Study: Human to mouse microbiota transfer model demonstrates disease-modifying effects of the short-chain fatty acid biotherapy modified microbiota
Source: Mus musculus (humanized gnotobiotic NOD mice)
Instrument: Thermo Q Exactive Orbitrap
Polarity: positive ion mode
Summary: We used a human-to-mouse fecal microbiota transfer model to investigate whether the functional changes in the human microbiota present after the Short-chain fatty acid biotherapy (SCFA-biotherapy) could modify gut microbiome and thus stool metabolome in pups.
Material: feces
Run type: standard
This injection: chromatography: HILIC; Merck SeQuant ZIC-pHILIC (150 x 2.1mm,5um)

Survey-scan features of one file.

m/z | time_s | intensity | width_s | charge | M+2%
340.179 | 834 | 1.4e5 | 17 | - | -
626.834 | 834 | 1.2e5 | 8 | - | -
735.805 | 834 | 1.1e5 | 10 | - | -
530.828 | 834 | 9.7e4 | 6 | - | -
252.049 | 835 | 1.2e5 | 49 | - | -
226.937 | 835 | 9.6e4 | 53 | - | -
103.123 | 835 | 9.6e4 | 48 | - | -
630.776 | 835 | 9.4e4 | 42 | - | -
606.826 | 835 | 9.2e4 | 37 | - | -
242.223 | 836 | 1.4e5 | 43 | - | -
235.118 | 836 | 1.2e5 | 82 | - | -
348.257 | 836 | 9.4e4 | 16 | - | -
279.131 | 837 | 1.9e5 | 18 | - | -
774.788 | 837 | 9.6e4 | 14 | - | -
217.155 | 838 | 4.2e5 | 12 | - | -
129.102 | 838 | 1.3e5 | 61 | - | -
984.744 | 838 | 1.1e5 | 14 | - | -
212.174 | 838 | 9.2e4 | 7 | - | -
89.071 | 839 | 4.0e5 | 23 | - | -
212.068 | 839 | 1.8e5 | 38 | - | -
340.205 | 839 | 1.4e5 | 12 | - | -
227.199 | 839 | 1.2e5 | 8 | - | -
376.859 | 839 | 9.8e4 | 13 | - | -
100.112 | 840 | 1.8e5 | 41 | - | -
524.813 | 840 | 1.2e5 | 52 | - | -
690.803 | 840 | 9.7e4 | 6 | - | -
102.055 | 841 | 1.6e5 | 14 | - | -
452.357 | 841 | 1.3e5 | 67 | - | -
652.759 | 841 | 1.2e5 | 48 | - | -
365.207 | 841 | 1.0e5 | 28 | - | -
212.056 | 842 | 2.3e5 | 9 | - | -
205.069 | 842 | 2.1e5 | 16 | - | -
546.795 | 844 | 2.4e5 | 48 | - | -
182.154 | 844 | 9.7e4 | 29 | - | -
663.849 | 844 | 9.2e4 | 6 | - | -
738.810 | 845 | 1.1e5 | 15 | - | -
198.186 | 845 | 1.1e5 | 59 | - | -
340.217 | 846 | 3.7e5 | 262 | - | -
414.851 | 846 | 1.7e5 | 68 | - | -
710.818 | 846 | 1.1e5 | 11 | - | -
